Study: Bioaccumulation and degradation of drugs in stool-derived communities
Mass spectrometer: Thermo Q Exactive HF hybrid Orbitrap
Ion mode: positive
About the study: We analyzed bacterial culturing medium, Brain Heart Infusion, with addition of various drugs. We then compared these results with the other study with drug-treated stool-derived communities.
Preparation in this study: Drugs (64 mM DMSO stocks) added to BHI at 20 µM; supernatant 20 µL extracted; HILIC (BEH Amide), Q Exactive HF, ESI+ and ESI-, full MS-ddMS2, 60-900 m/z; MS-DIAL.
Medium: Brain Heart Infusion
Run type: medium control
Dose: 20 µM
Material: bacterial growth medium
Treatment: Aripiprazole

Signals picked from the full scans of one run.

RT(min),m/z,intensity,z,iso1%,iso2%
2.68,433.229,5.9e5,-,-,-
2.68,407.265,5.9e5,-,-,-
2.68,266.160,5.9e5,-,-,-
2.68,242.114,5.8e5,-,-,-
2.68,308.127,5.6e5,-,-,-
2.68,511.288,4.8e5,-,-,-
2.68,86.044,4.2e5,-,-,-
2.69,317.182,4.5e6,1,19,-
2.69,233.150,2.2e6,-,-,-
2.69,277.140,1.9e6,-,-,-
2.69,268.127,1.7e6,-,-,-
2.69,262.129,1.4e6,-,-,-
2.69,388.135,1.3e6,-,-,-
2.69,133.061,1.3e6,-,-,-
2.69,527.282,1.1e6,-,-,-
2.69,276.138,9.2e5,-,-,-
2.69,382.245,8.9e5,-,-,-
2.69,589.319,7.7e5,-,-,-
2.69,445.229,6.5e5,-,-,-
2.69,857.425,5.1e5,-,-,-
2.69,61.537,4.0e5,-,-,-
2.69,465.219,4.0e5,-,-,-
2.69,497.272,3.7e6,1,34,-
2.69,528.230,2.5e6,1,25,-
2.69,423.198,2.2e6,1,21,-
2.69,280.202,2.0e6,-,-,-
2.69,118.061,1.6e6,-,-,-
2.69,271.129,1.5e6,-,-,-
2.69,472.240,8.6e5,-,-,-
2.69,425.251,7.5e5,-,-,-
2.69,491.283,6.8e5,-,-,-
2.69,485.272,5.5e5,-,-,-
2.69,270.158,5.0e5,-,-,-
2.69,61.536,5.0e5,-,-,-
2.69,372.188,3.5e5,-,-,-
2.69,459.185,3.4e5,-,-,-
2.70,437.203,4.3e6,1,22,-
2.70,290.171,3.8e6,1,12,-
2.70,83.061,2.4e6,-,-,-
2.70,374.203,1.5e6,-,-,-
2.70,363.151,9.4e5,-,-,-
2.70,67.289,8.0e5,-,-,-
2.70,530.295,7.5e5,-,-,-
2.70,212.103,7.0e5,-,-,-
2.70,565.262,6.8e5,-,-,-
2.70,415.219,6.5e5,-,-,-
2.70,508.240,6.5e5,-,-,-
2.70,199.108,6.4e5,-,-,-
2.70,385.208,6.3e5,-,-,-
2.70,492.266,6.1e5,-,-,-
2.70,460.240,6.1e5,-,-,-
2.70,462.256,6.0e5,-,-,-
2.70,67.291,5.7e5,-,-,-
2.70,519.254,4.3e5,-,-,-
2.70,563.303,4.3e5,-,-,-
2.70,541.346,3.6e5,-,-,-
2.71,755.393,3.4e6,1,30,-
2.71,214.119,2.3e6,-,-,-
2.71,84.045,1.4e6,-,-,-
2.71,328.198,1.0e6,-,-,-
2.71,244.166,9.1e5,-,-,-
2.71,635.284,9.1e5,1,57,-
2.71,418.229,8.3e5,-,-,-
2.71,377.203,7.2e5,-,-,-
2.71,425.107,7.1e5,-,-,-
2.71,206.102,7.0e5,-,-,-
2.71,671.352,6.6e5,-,-,-
2.71,360.188,6.5e5,-,-,-
2.71,344.135,6.4e5,-,-,-
2.71,215.103,5.9e5,-,-,-
2.71,148.061,5.5e5,-,-,-
2.71,451.266,5.3e5,-,-,-
2.71,892.947,4.8e5,-,-,-
2.71,338.147,4.6e5,-,-,-
2.71,399.224,4.3e5,-,-,-
2.71,61.782,4.3e5,-,-,-
2.71,330.166,4.2e5,-,-,-
2.71,443.225,4.1e5,-,-,-
2.71,98.060,3.8e5,-,-,-
2.71,369.176,3.7e5,-,-,-
2.71,276.146,3.6e5,-,-,-
2.71,448.241,3.6e5,-,-,-
2.71,315.166,4.3e6,1,11,8
2.71,466.227,3.9e6,1,26,-
2.71,348.177,3.8e6,1,11,-
2.71,343.198,2.6e6,-,-,-
2.71,311.124,1.9e6,-,-,-
2.71,362.192,1.9e6,-,-,-
2.71,278.117,1.9e6,-,-,-
2.71,333.177,1.5e6,-,-,-
2.71,381.187,1.4e6,-,-,-
2.71,121.063,1.3e6,-,-,-
2.71,419.214,1.2e6,-,-,-
2.71,373.256,1.2e6,-,-,-
2.71,288.156,1.1e6,-,-,-
2.71,513.340,9.9e5,-,-,-
2.71,665.314,8.7e5,-,-,-
2.71,506.234,8.5e5,-,-,-
2.71,646.341,8.3e5,-,-,-
2.71,432.246,8.0e5,-,-,-
2.71,404.214,7.9e5,-,-,-
2.71,529.298,7.1e5,-,-,-
2.71,296.124,7.1e5,-,-,-
2.71,251.114,7.0e5,-,-,-
2.71,419.243,6.7e5,-,-,-
2.71,391.219,6.7e5,-,-,-
2.71,143.082,6.0e5,-,-,-
2.71,413.203,5.7e5,-,-,-
2.71,606.298,5.3e5,-,-,-
2.71,672.355,5.1e5,-,-,-
2.71,210.043,5.0e5,-,-,-
2.71,259.141,4.8e5,-,-,-
2.71,458.309,4.5e5,-,-,-
2.71,503.282,4.5e5,-,-,-
2.71,504.266,4.2e5,-,-,-
2.71,472.204,4.2e5,-,-,-
2.71,149.023,3.6e5,-,-,-
2.72,257.161,4.6e6,-,-,-
2.72,304.150,4.0e6,1,14,-
2.72,184.072,3.0e6,-,-,-
2.72,456.318,2.2e6,1,25,-
2.72,422.214,1.4e6,-,-,-
2.72,337.161,1.2e6,-,-,-
2.72,545.236,1.0e6,1,47,-
2.72,879.458,8.7e5,1,45,-
2.72,158.118,8.5e5,-,-,-
2.72,409.220,7.7e5,-,-,-
2.72,421.256,7.6e5,-,-,-
2.72,297.108,6.9e5,-,-,-
2.72,438.235,5.8e5,-,-,-
2.72,152.057,5.6e5,-,-,-
2.72,227.139,5.5e5,-,-,-
2.72,260.124,5.5e5,-,-,-
2.72,272.124,4.8e5,-,-,-
2.72,174.088,4.5e5,-,-,-
2.72,381.724,4.4e5,-,-,-
2.72,461.225,3.5e5,-,-,-
2.73,244.094,4.7e6,-,-,-
2.73,571.309,2.4e6,1,27,-
2.73,662.326,2.0e6,1,34,-
2.73,301.151,1.8e6,-,-,-
2.73,488.288,1.4e6,1,41,-
2.73,134.081,1.4e6,-,-,-
2.73,359.193,1.3e6,-,-,-
2.73,868.404,1.1e6,1,46,-
2.73,458.224,1.1e6,-,-,-
2.73,609.228,7.7e5,-,-,-
2.73,835.417,7.3e5,-,-,-
2.73,393.178,5.1e5,-,-,-
2.73,382.161,4.3e5,-,-,-
2.73,557.292,4.0e5,-,-,-
2.73,148.043,3.8e5,-,-,-
2.73,407.214,3.5e5,-,-,-
2.73,430.230,4.1e6,1,19,-
2.73,390.187,3.7e6,1,15,-
2.73,244.647,2.2e6,2,40,-
2.73,528.266,2.2e6,1,26,-
2.73,95.061,1.5e6,-,-,-
2.73,559.327,1.1e6,1,27,-
2.73,284.197,9.6e5,-,-,-
2.73,471.257,7.9e5,-,-,-
2.73,282.181,7.6e5,-,-,-
2.73,515.283,7.5e5,-,-,-
2.73,387.151,6.0e5,-,-,-
2.73,274.152,5.2e5,-,-,-
2.73,188.092,4.5e5,-,-,-
2.73,354.214,4.0e5,-,-,-
2.73,870.460,3.6e5,-,-,-
2.74,357.177,3.8e6,-,-,-
2.74,91.552,2.6e6,-,-,-
2.74,110.071,2.2e6,-,-,-
2.74,212.176,1.9e6,-,-,-
2.74,91.554,1.7e6,-,-,-
2.74,450.256,1.6e6,-,-,-
2.74,345.177,1.5e6,-,-,-
2.74,416.287,1.5e6,1,21,-
2.74,162.076,1.5e6,-,-,-
2.74,251.150,1.2e6,-,-,-
2.74,516.267,9.5e5,-,-,-
2.74,393.250,8.1e5,-,-,-
2.74,338.135,7.5e5,-,-,-
2.74,386.203,6.3e5,-,-,-
2.74,377.175,6.2e5,-,-,-
2.74,474.329,6.0e5,-,-,-
2.74,224.113,5.9e5,-,-,-
2.74,406.182,5.3e5,-,-,-
2.74,354.079,5.3e5,-,-,-
2.74,269.124,5.3e5,-,-,-
2.74,91.803,4.1e5,-,-,-
2.74,223.155,4.0e5,-,-,-
2.74,278.124,3.9e5,-,-,-
2.74,540.317,3.9e5,-,-,-
2.74,302.146,3.7e5,-,-,-
2.75,157.097,1.6e6,-,-,-
2.75,478.230,1.5e6,-,-,-
2.75,316.150,1.2e6,-,-,-
2.75,129.102,1.2e6,-,-,-
2.75,275.135,1.0e6,-,-,-
2.75,295.249,7.7e5,-,-,-
2.75,218.114,7.7e5,-,-,-
